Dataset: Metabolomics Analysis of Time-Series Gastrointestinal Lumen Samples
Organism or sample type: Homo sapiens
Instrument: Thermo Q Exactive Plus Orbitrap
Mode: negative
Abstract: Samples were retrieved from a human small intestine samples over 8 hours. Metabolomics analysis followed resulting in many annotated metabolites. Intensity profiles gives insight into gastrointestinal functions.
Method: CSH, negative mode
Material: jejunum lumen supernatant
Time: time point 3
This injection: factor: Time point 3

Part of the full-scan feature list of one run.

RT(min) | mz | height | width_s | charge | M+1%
1.88 | 418.9115 | 9.1e4 | 2 | - | -
1.88 | 256.2350 | 8.4e4 | 2 | - | -
1.89 | 323.2191 | 3.8e5 | 2 | - | -
1.89 | 337.2035 | 2.2e5 | 2 | - | -
1.89 | 213.1333 | 1.5e5 | 5 | - | -
1.89 | 178.9435 | 1.1e5 | 3 | - | -
1.89 | 211.2252 | 2.4e5 | 3 | - | -
1.89 | 283.2628 | 1.9e5 | 5 | - | -
1.91 | 437.2201 | 4.0e5 | 2 | - | -
1.92 | 464.2815 | 7.9e5 | 3 | - | -
1.93 | 293.1750 | 5.0e5 | 5 | - | -
1.93 | 417.2656 | 4.4e5 | 4 | - | -
1.93 | 139.8678 | 4.4e5 | 3 | - | -
1.93 | 455.1922 | 3.6e5 | 4 | - | -
1.95 | 437.2203 | 3.1e5 | 2 | - | -
1.96 | 453.1960 | 8.8e5 | 7 | - | -
1.96 | 343.2442 | 7.8e5 | 4 | - | -
1.96 | 176.9477 | 6.8e5 | 7 | - | -
1.97 | 454.1986 | 3.7e5 | 2 | - | -
1.99 | 212.9261 | 3.3e5 | 5 | - | -
1.99 | 211.2260 | 2.6e5 | 4 | - | -
1.99 | 116.9268 | 2.2e5 | 8 | - | -
2.00 | 137.0258 | 3.8e5 | 4 | - | -
2.00 | 387.2058 | 1.8e5 | 4 | - | -
2.00 | 367.2213 | 1.1e5 | 3 | - | -
2.00 | 411.2499 | 5.9e5 | 4 | 1 | 29
2.00 | 425.2348 | 4.3e5 | 3 | 1 | 37
2.00 | 503.2118 | 4.1e5 | 2 | - | -
2.00 | 365.2236 | 3.6e5 | 4 | - | -
2.00 | 568.3598 | 2.9e5 | 3 | - | -
2.00 | 213.1339 | 1.6e5 | 6 | - | -
2.00 | 397.2345 | 1.5e5 | 2 | - | -
2.02 | 163.1112 | 2.2e5 | 14 | - | -
2.02 | 215.0085 | 1.3e5 | 9 | - | -
2.02 | 178.9435 | 1.1e5 | 6 | - | -
2.03 | 327.2315 | 1.1e5 | 3 | - | -
2.03 | 394.2611 | 1.0e5 | 4 | - | -
2.03 | 370.8669 | 9.8e4 | 4 | - | -
2.03 | 135.0342 | 2.6e5 | 22 | - | -
2.03 | 299.0049 | 9.8e4 | 9 | - | -
2.04 | 480.3074 | 6.9e5 | 3 | 1 | 26
2.04 | 124.9666 | 1.8e5 | 16 | - | -
2.04 | 123.9004 | 1.3e5 | 3 | - | -
2.04 | 239.0583 | 1.0e5 | 5 | - | -
2.05 | 212.1333 | 8.3e5 | 4 | - | -
2.05 | 198.0579 | 2.3e5 | 21 | - | -
2.05 | 210.0582 | 2.0e5 | 12 | - | -
2.05 | 212.0991 | 2.0e5 | 6 | - | -
2.05 | 396.9290 | 1.5e5 | 9 | - | -
2.06 | 297.9961 | 9.4e4 | 3 | - | -
2.06 | 325.1828 | 1.4e5 | 7 | - | -
2.06 | 194.9046 | 1.0e5 | 4 | - | -
2.06 | 242.9842 | 8.9e4 | 10 | - | -
2.06 | 238.8691 | 8.8e4 | 3 | - | -
2.06 | 409.2430 | 8.4e4 | 7 | - | -
2.07 | 288.9076 | 2.7e5 | 10 | - | -
2.07 | 314.9264 | 2.4e5 | 11 | - | -
2.07 | 246.9800 | 1.4e5 | 7 | - | -
2.07 | 181.0077 | 8.1e4 | 3 | - | -
2.07 | 211.0659 | 7.3e4 | 8 | - | -
2.08 | 310.9008 | 2.1e5 | 10 | - | -
2.08 | 114.9346 | 1.5e5 | 17 | - | -
2.08 | 213.1324 | 1.3e5 | 5 | - | -
2.08 | 140.9815 | 9.3e4 | 4 | - | -
2.08 | 375.2738 | 8.3e4 | 3 | - | -
2.09 | 414.8856 | 1.4e5 | 5 | - | -
2.09 | 364.8878 | 1.2e5 | 4 | - | -
2.09 | 212.1067 | 1.2e5 | 5 | - | -
2.09 | 212.0431 | 1.1e5 | 8 | - | -
2.09 | 146.0231 | 9.2e4 | 3 | - | -
2.09 | 215.0805 | 9.0e4 | 4 | - | -
2.09 | 312.8969 | 8.2e4 | 4 | - | -
2.09 | 434.8593 | 7.9e4 | 6 | - | -
2.09 | 268.9001 | 7.7e4 | 10 | - | -
2.09 | 349.2347 | 3.4e5 | 4 | 1 | 14
2.09 | 234.9195 | 2.5e5 | 13 | - | -
2.10 | 212.0923 | 4.0e5 | 22 | - | -
2.10 | 292.8902 | 2.4e5 | 10 | - | -
2.10 | 363.2195 | 1.9e5 | 3 | - | -
2.10 | 292.9446 | 1.8e5 | 6 | - | -
2.10 | 262.0199 | 1.6e5 | 10 | - | -
2.10 | 144.9729 | 1.4e5 | 7 | - | -
2.10 | 287.9102 | 1.1e5 | 5 | - | -
2.10 | 240.8693 | 1.1e5 | 3 | - | -
2.11 | 233.9228 | 1.9e5 | 11 | - | -
2.11 | 209.9330 | 1.4e5 | 3 | - | -
2.11 | 393.2936 | 1.3e5 | 2 | - | -
2.11 | 123.9004 | 1.2e5 | 3 | - | -
2.11 | 200.9483 | 1.1e5 | 3 | - | -
2.11 | 118.9678 | 9.9e4 | 3 | - | -
2.11 | 276.9416 | 8.4e4 | 9 | - | -
2.11 | 136.9351 | 7.8e4 | 10 | - | -
2.12 | 116.9708 | 2.1e5 | 8 | - | -
2.12 | 336.9084 | 1.1e5 | 4 | - | -
2.12 | 116.0237 | 9.7e4 | 3 | - | -
2.13 | 286.9107 | 5.5e5 | 9 | - | -
2.13 | 212.0478 | 1.9e5 | 8 | - | -
2.13 | 223.0188 | 1.3e5 | 7 | - | -
2.13 | 418.9116 | 1.0e5 | 5 | - | -
2.13 | 374.8930 | 1.4e5 | 9 | - | -
2.13 | 358.9448 | 1.1e5 | 6 | - | -
2.13 | 171.1011 | 9.6e4 | 3 | - | -
2.13 | 175.9515 | 7.6e4 | 3 | - | -
2.14 | 440.9471 | 7.5e4 | 2 | - | -
2.14 | 210.9304 | 5.5e5 | 12 | - | -
2.14 | 211.2257 | 2.2e5 | 6 | - | -
2.15 | 202.9442 | 2.8e5 | 15 | - | -
2.15 | 220.0188 | 1.4e5 | 12 | - | -
2.15 | 202.9859 | 1.4e5 | 10 | - | -
2.15 | 445.2196 | 1.2e5 | 9 | - | -
2.15 | 393.2829 | 1.2e5 | 6 | - | -
2.15 | 204.9400 | 1.1e5 | 1 | - | -
2.15 | 218.0051 | 9.7e4 | 12 | - | -
2.15 | 142.0393 | 8.7e4 | 3 | - | -
2.15 | 297.9963 | 8.5e4 | 3 | - | -
2.15 | 265.1467 | 8.3e4 | 7 | - | -
2.15 | 236.9702 | 8.3e4 | 5 | - | -
2.15 | 174.9522 | 7.4e5 | 22 | - | -
2.15 | 173.9559 | 4.0e5 | 15 | - | -
2.15 | 142.9772 | 3.6e5 | 10 | - | -
2.15 | 232.9781 | 3.5e5 | 14 | - | -
2.15 | 215.0031 | 2.6e5 | 14 | - | -
2.15 | 156.9418 | 2.6e5 | 40 | - | -
2.15 | 215.0809 | 9.7e4 | 3 | - | -
2.15 | 201.9481 | 9.6e4 | 3 | - | -
2.15 | 118.0281 | 9.1e4 | 11 | - | -
2.15 | 236.9153 | 8.7e4 | 3 | - | -
2.16 | 301.2160 | 5.4e5 | 6 | 1 | 23
2.16 | 155.9453 | 2.6e5 | 15 | - | -
2.16 | 469.2640 | 1.6e5 | 13 | 1 | 29
2.16 | 213.0191 | 1.4e5 | 7 | - | -
2.16 | 370.2425 | 1.3e5 | 3 | - | -
2.16 | 419.2552 | 1.2e5 | 3 | - | -
2.16 | 141.9808 | 8.5e4 | 7 | - | -
2.17 | 394.2612 | 1.3e5 | 8 | - | -
2.17 | 433.3330 | 9.7e4 | 3 | - | -
2.17 | 133.0125 | 9.3e4 | 2 | - | -
2.18 | 212.0582 | 6.5e5 | 22 | - | -
2.18 | 137.0258 | 4.1e5 | 5 | - | -
2.18 | 212.0549 | 4.0e5 | 9 | - | -
2.18 | 519.2688 | 1.4e5 | 3 | - | -
2.18 | 197.0472 | 1.3e5 | 3 | - | -
2.18 | 378.2743 | 1.1e5 | 6 | - | -
2.19 | 664.3786 | 7.0e5 | 4 | 1 | 35
2.19 | 293.1744 | 5.2e5 | 6 | 1 | 20
2.19 | 558.3310 | 4.8e5 | 4 | 1 | 33
2.19 | 184.0419 | 4.7e5 | 16 | - | -
2.19 | 368.2455 | 3.7e5 | 12 | - | -
2.19 | 145.5937 | 3.5e5 | 3 | - | -
2.19 | 1105.7372 | 3.4e5 | 3 | 1 | 62
2.19 | 650.3627 | 3.3e5 | 3 | - | -
2.19 | 166.0313 | 2.7e5 | 8 | - | -
2.19 | 565.3596 | 2.6e5 | 3 | - | -
2.19 | 584.3550 | 2.3e5 | 3 | 1 | 25
2.19 | 145.5973 | 1.8e5 | 3 | - | -
2.19 | 298.1289 | 1.4e5 | 6 | - | -
2.19 | 505.3733 | 1.4e5 | 3 | - | -
2.19 | 281.2475 | 1.0e5 | 7 | - | -
2.19 | 746.3818 | 1.0e5 | 2 | - | -
2.19 | 145.8449 | 9.5e4 | 3 | - | -
2.19 | 561.3774 | 5.0e5 | 4 | 1 | 51
2.19 | 244.0633 | 3.0e5 | 21 | - | -
2.19 | 530.3228 | 2.4e5 | 3 | - | -
2.19 | 341.2681 | 2.1e5 | 2 | - | -
2.19 | 413.2890 | 1.6e5 | 2 | - | -
2.19 | 393.2941 | 1.6e5 | 5 | - | -
2.19 | 666.3571 | 1.1e5 | 4 | - | -
2.19 | 375.2740 | 1.1e5 | 3 | - | -
2.20 | 143.1061 | 1.7e5 | 15 | - | -
2.21 | 171.1375 | 2.0e5 | 2 | - | -
2.21 | 212.0129 | 5.2e5 | 3 | - | -
2.21 | 828.6099 | 1.8e5 | 3 | - | -
2.22 | 637.5210 | 6.0e5 | 3 | 1 | 49
2.22 | 490.2972 | 4.5e5 | 3 | 1 | 31
2.22 | 449.2333 | 2.7e5 | 3 | - | -
2.22 | 371.2560 | 1.6e5 | 3 | - | -
2.22 | 284.2666 | 8.8e4 | 10 | - | -
2.23 | 373.2341 | 5.4e5 | 4 | 1 | 29
2.23 | 369.2390 | 5.0e5 | 21 | - | -
2.23 | 455.2373 | 7.8e4 | 3 | - | -
2.24 | 363.2054 | 5.5e5 | 3 | 1 | 15
2.24 | 633.4847 | 5.2e5 | 2 | 1 | 35
2.24 | 139.0053 | 3.9e5 | 10 | - | -
2.24 | 562.3105 | 3.1e5 | 4 | - | -
2.24 | 389.2294 | 2.9e5 | 2 | - | -
2.24 | 469.2525 | 2.5e5 | 2 | - | -
2.24 | 327.2296 | 2.1e5 | 5 | - | -
2.24 | 369.2602 | 9.3e4 | 3 | - | -
2.24 | 391.2721 | 7.1e4 | 18 | - | -
2.24 | 140.9997 | 8.4e5 | 9 | - | -
2.24 | 393.2831 | 1.6e5 | 3 | - | -
2.25 | 148.1115 | 1.4e5 | 7 | - | -
2.25 | 226.0895 | 1.4e5 | 7 | - | -
2.26 | 137.0258 | 4.2e5 | 5 | - | -
2.26 | 155.9453 | 2.5e5 | 4 | - | -
2.26 | 254.9599 | 2.3e5 | 5 | - | -
2.26 | 227.2005 | 1.3e5 | 9 | - | -
2.26 | 365.2028 | 1.2e5 | 3 | - | -
2.27 | 126.9996 | 3.4e5 | 21 | - | -
2.27 | 234.9742 | 2.7e5 | 20 | - | -
2.27 | 374.8929 | 1.3e5 | 3 | - | -
2.27 | 370.8671 | 9.0e4 | 4 | - | -
2.27 | 314.9264 | 2.1e5 | 4 | - | -
2.27 | 445.2196 | 1.2e5 | 3 | - | -
2.27 | 246.9798 | 9.4e4 | 3 | - | -
2.27 | 409.2431 | 8.8e4 | 3 | - | -
2.28 | 210.9303 | 4.8e5 | 6 | - | -
2.28 | 292.8901 | 2.5e5 | 3 | - | -
2.28 | 414.8857 | 1.2e5 | 3 | - | -
2.28 | 299.0049 | 9.7e4 | 3 | - | -
2.28 | 223.0189 | 7.8e4 | 4 | - | -
2.29 | 288.9075 | 2.3e5 | 4 | - | -
2.29 | 233.9229 | 1.8e5 | 4 | - | -
2.29 | 310.9008 | 1.8e5 | 4 | - | -
2.29 | 292.9447 | 1.4e5 | 4 | - | -
2.29 | 396.9291 | 1.3e5 | 4 | - | -
2.29 | 358.9445 | 9.9e4 | 2 | - | -
2.29 | 276.9417 | 9.6e4 | 3 | - | -
2.29 | 336.9629 | 8.1e4 | 3 | - | -
2.29 | 215.0808 | 8.0e4 | 3 | - | -
2.29 | 286.9106 | 4.9e5 | 4 | - | -
2.29 | 232.9781 | 3.5e5 | 5 | - | -
2.29 | 116.9707 | 1.8e5 | 3 | - | -
2.29 | 262.0199 | 1.6e5 | 3 | - | -
2.29 | 209.9331 | 1.2e5 | 3 | - | -
2.29 | 175.9516 | 7.8e4 | 3 | - | -
2.30 | 157.1217 | 3.1e5 | 22 | - | -
2.30 | 213.0207 | 1.7e5 | 8 | - | -
2.32 | 355.2626 | 6.7e5 | 4 | - | -
2.32 | 340.2532 | 3.7e5 | 2 | - | -
2.32 | 311.1672 | 1.9e5 | 6 | - | -
2.32 | 393.2664 | 4.9e5 | 5 | - | -
2.32 | 356.2138 | 4.6e5 | 4 | - | -
2.32 | 358.1495 | 3.0e5 | 3 | - | -
2.33 | 413.2205 | 4.6e5 | 4 | - | -
2.34 | 315.2527 | 6.2e5 | 3 | - | -
2.34 | 127.8678 | 4.0e5 | 3 | - | -
2.34 | 127.8702 | 2.7e5 | 2 | - | -
2.34 | 140.9998 | 8.6e5 | 13 | - | -
2.34 | 321.2403 | 8.0e5 | 3 | - | -
2.34 | 609.4381 | 6.7e5 | 2 | - | -
2.34 | 317.2487 | 4.4e5 | 4 | - | -
2.34 | 431.1926 | 4.0e5 | 5 | - | -
2.34 | 236.9146 | 2.4e5 | 3 | - | -
2.35 | 440.2813 | 7.4e5 | 3 | - | -
2.36 | 313.1905 | 7.2e5 | 6 | - | -
2.36 | 304.2127 | 6.9e5 | 4 | - | -
2.36 | 315.1876 | 3.5e5 | 5 | - | -
2.37 | 319.2447 | 5.5e5 | 5 | - | -
2.37 | 293.1744 | 5.3e5 | 5 | - | -
2.38 | 283.2630 | 5.3e5 | 11 | - | -
2.39 | 429.1959 | 6.5e5 | 7 | - | -
2.40 | 139.0053 | 3.0e5 | 3 | - | -
2.40 | 339.2134 | 2.5e5 | 2 | - | -
2.41 | 210.9303 | 5.1e5 | 10 | - | -
2.41 | 244.0634 | 2.7e5 | 10 | - | -
2.41 | 601.4090 | 1.1e5 | 4 | - | -
2.42 | 215.0032 | 3.3e5 | 8 | - | -
2.42 | 142.9772 | 2.6e5 | 7 | - | -
2.42 | 124.9667 | 1.6e5 | 8 | - | -
2.42 | 114.9346 | 1.2e5 | 8 | - | -
2.42 | 201.0241 | 1.0e5 | 5 | - | -
2.43 | 254.9598 | 2.7e5 | 9 | - | -
2.43 | 234.9195 | 2.7e5 | 7 | - | -
2.43 | 287.9103 | 9.7e4 | 6 | - | -
2.44 | 267.2318 | 5.5e5 | 4 | 1 | 19
2.44 | 173.9559 | 4.3e5 | 9 | - | -
2.44 | 233.9228 | 1.9e5 | 7 | - | -
2.44 | 163.1112 | 1.7e5 | 10 | - | -
2.44 | 292.9447 | 1.5e5 | 7 | - | -
2.44 | 144.9730 | 1.1e5 | 5 | - | -
2.44 | 419.3183 | 1.0e5 | 4 | - | -
2.44 | 370.8670 | 9.7e4 | 3 | - | -
2.44 | 276.9418 | 9.2e4 | 3 | - | -
2.44 | 236.9702 | 8.6e4 | 5 | - | -
2.44 | 474.8520 | 7.6e4 | 5 | - | -
2.44 | 212.1339 | 6.8e5 | 2 | 1 | 19
2.44 | 116.9708 | 2.4e5 | 6 | - | -
2.44 | 202.9860 | 1.3e5 | 7 | - | -
2.44 | 445.2198 | 1.3e5 | 7 | - | -
2.44 | 220.0189 | 1.2e5 | 9 | - | -
2.44 | 123.9004 | 1.1e5 | 2 | - | -
2.44 | 358.9449 | 9.2e4 | 2 | - | -
2.44 | 299.0049 | 8.9e4 | 6 | - | -
2.44 | 297.9963 | 8.0e4 | 6 | - | -
2.44 | 316.9223 | 7.5e4 | 5 | - | -
2.45 | 232.9781 | 3.2e5 | 9 | - | -
2.45 | 210.0583 | 1.6e5 | 9 | - | -
2.45 | 374.8932 | 1.5e5 | 6 | - | -
2.45 | 414.8858 | 1.2e5 | 5 | - | -
2.45 | 378.2745 | 1.1e5 | 5 | - | -
2.45 | 370.2425 | 8.9e4 | 3 | - | -
2.46 | 286.9107 | 5.2e5 | 8 | - | -
2.46 | 126.9996 | 3.4e5 | 10 | - | -
2.46 | 288.9076 | 3.2e5 | 7 | - | -
2.46 | 310.9010 | 2.5e5 | 7 | - | -
2.46 | 212.0515 | 2.0e5 | 7 | - | -
2.46 | 212.0991 | 1.9e5 | 7 | - | -
2.46 | 209.9331 | 1.2e5 | 8 | - | -
2.46 | 200.9483 | 9.6e4 | 6 | - | -
2.46 | 409.2429 | 9.4e4 | 3 | - | -
2.46 | 175.9516 | 8.0e4 | 6 | - | -
2.46 | 238.8693 | 7.3e4 | 3 | - | -
2.46 | 146.0231 | 7.2e4 | 8 | - | -
2.46 | 469.2639 | 1.7e5 | 8 | - | -
2.46 | 166.0313 | 1.6e5 | 8 | - | -
2.46 | 396.9290 | 1.6e5 | 7 | - | -
2.46 | 218.0052 | 1.1e5 | 6 | - | -
2.46 | 197.0471 | 9.4e4 | 3 | - | -
2.46 | 194.9046 | 8.1e4 | 6 | - | -
2.46 | 396.8749 | 8.0e4 | 4 | - | -
2.46 | 328.9832 | 7.7e4 | 6 | - | -
2.47 | 292.8903 | 2.5e5 | 8 | 1 | 17
2.47 | 268.9002 | 9.0e4 | 6 | - | -
2.47 | 434.8596 | 8.6e4 | 6 | - | -
2.47 | 336.9627 | 7.2e4 | 7 | - | -
2.48 | 137.0258 | 3.7e5 | 7 | - | -
2.48 | 155.9453 | 2.7e5 | 8 | - | -
2.48 | 116.9269 | 1.7e5 | 9 | - | -
2.48 | 202.9443 | 1.4e5 | 9 | - | -
2.48 | 226.0896 | 9.7e4 | 6 | - | -
2.48 | 142.0032 | 8.5e4 | 2 | - | -
2.48 | 140.9815 | 7.9e4 | 6 | - | -
2.48 | 216.0759 | 7.5e4 | 5 | - | -
2.49 | 314.9265 | 2.7e5 | 8 | - | -
2.49 | 211.2256 | 2.6e5 | 7 | - | -
2.49 | 139.0054 | 2.9e5 | 6 | - | -
2.49 | 234.9743 | 2.3e5 | 10 | - | -
2.49 | 262.0198 | 1.5e5 | 8 | - | -
2.49 | 213.0193 | 1.5e5 | 10 | - | -
2.49 | 118.0281 | 1.1e5 | 2 | - | -
2.49 | 223.0189 | 1.1e5 | 6 | - | -
2.49 | 171.1375 | 1.1e5 | 5 | - | -
2.49 | 284.2666 | 1.1e5 | 5 | - | -
2.49 | 336.9086 | 9.9e4 | 3 | - | -
2.49 | 242.9842 | 9.7e4 | 3 | - | -
2.50 | 325.1830 | 1.4e5 | 9 | - | -
2.50 | 116.0237 | 7.9e4 | 8 | - | -
2.50 | 212.0477 | 1.8e5 | 6 | - | -
2.50 | 227.2005 | 9.7e4 | 3 | - | -
2.50 | 215.0817 | 8.7e4 | 1 | - | -
2.50 | 141.9808 | 8.6e4 | 2 | - | -
2.50 | 116.9327 | 8.3e4 | 3 | - | -
2.51 | 140.9996 | 7.3e5 | 5 | - | -
2.51 | 365.2448 | 4.5e5 | 3 | - | -
2.51 | 137.0258 | 3.5e5 | 2 | - | -
2.51 | 375.2737 | 2.5e5 | 2 | - | -
2.51 | 246.9800 | 1.5e5 | 7 | - | -
2.51 | 178.9435 | 1.0e5 | 3 | - | -
2.53 | 212.0207 | 7.2e5 | 2 | - | -
2.53 | 455.2118 | 8.3e5 | 7 | 1 | 28
2.53 | 135.0342 | 2.8e5 | 8 | - | -
2.53 | 212.9259 | 2.8e5 | 5 | - | -
2.53 | 403.2420 | 2.3e5 | 2 | - | -
2.53 | 393.2828 | 2.1e5 | 3 | - | -
2.53 | 505.3730 | 1.7e5 | 4 | - | -
2.53 | 347.2558 | 1.7e5 | 2 | - | -
2.54 | 464.3124 | 8.2e5 | 3 | 1 | 22
2.54 | 445.2528 | 7.6e5 | 3 | 1 | 32
2.54 | 382.2294 | 5.0e5 | 5 | - | -
2.54 | 365.2296 | 3.3e5 | 3 | - | -
2.54 | 288.2910 | 2.7e5 | 3 | - | -
2.55 | 142.0186 | 3.3e5 | 2 | - | -
2.56 | 317.2236 | 7.7e5 | 5 | - | -
2.56 | 419.2817 | 5.8e5 | 2 | - | -
2.56 | 457.2081 | 4.9e5 | 2 | - | -
2.56 | 212.0548 | 4.2e5 | 12 | - | -
2.56 | 140.8757 | 2.7e5 | 3 | - | -
2.57 | 304.2119 | 7.5e5 | 3 | - | -
2.57 | 343.2644 | 5.4e5 | 2 | - | -
2.58 | 282.5490 | 8.2e5 | 3 | - | -
2.58 | 345.2602 | 5.8e5 | 4 | - | -
2.58 | 580.3838 | 1.8e5 | 3 | - | -
2.59 | 140.9996 | 7.2e5 | 10 | - | -
2.59 | 466.2971 | 6.4e5 | 5 | - | -
2.59 | 431.2370 | 2.8e5 | 7 | - | -
2.59 | 293.1748 | 3.9e5 | 7 | - | -
2.59 | 439.2361 | 3.6e5 | 5 | - | -
2.59 | 156.9958 | 1.5e5 | 2 | - | -
2.61 | 339.2310 | 6.3e5 | 2 | - | -
2.61 | 155.0001 | 3.5e5 | 17 | - | -
2.61 | 456.2139 | 2.9e5 | 2 | - | -
2.61 | 365.2291 | 2.4e5 | 2 | - | -
2.61 | 403.2424 | 2.2e5 | 1 | - | -
2.61 | 358.1496 | 2.2e5 | 11 | - | -
2.62 | 212.0132 | 6.5e5 | 4 | - | -
2.62 | 246.9799 | 2.1e5 | 5 | - | -
2.62 | 159.9740 | 1.5e5 | 1 | - | -
2.62 | 124.9667 | 1.8e5 | 2 | - | -
2.63 | 202.9442 | 1.6e5 | 3 | - | -
2.63 | 209.9330 | 1.1e5 | 3 | - | -
2.64 | 137.0258 | 4.2e5 | 5 | - | -
2.64 | 409.2432 | 9.4e4 | 3 | - | -
2.65 | 142.9773 | 2.5e5 | 16 | - | -
2.65 | 213.0196 | 1.5e5 | 19 | - | -
2.65 | 211.0659 | 8.4e4 | 16 | - | -
2.65 | 316.9222 | 8.1e4 | 3 | - | -
2.65 | 691.3960 | 8.6e5 | 3 | 1 | 41
2.65 | 126.9996 | 4.1e5 | 5 | - | -
2.65 | 653.4030 | 2.3e5 | 3 | 1 | 51
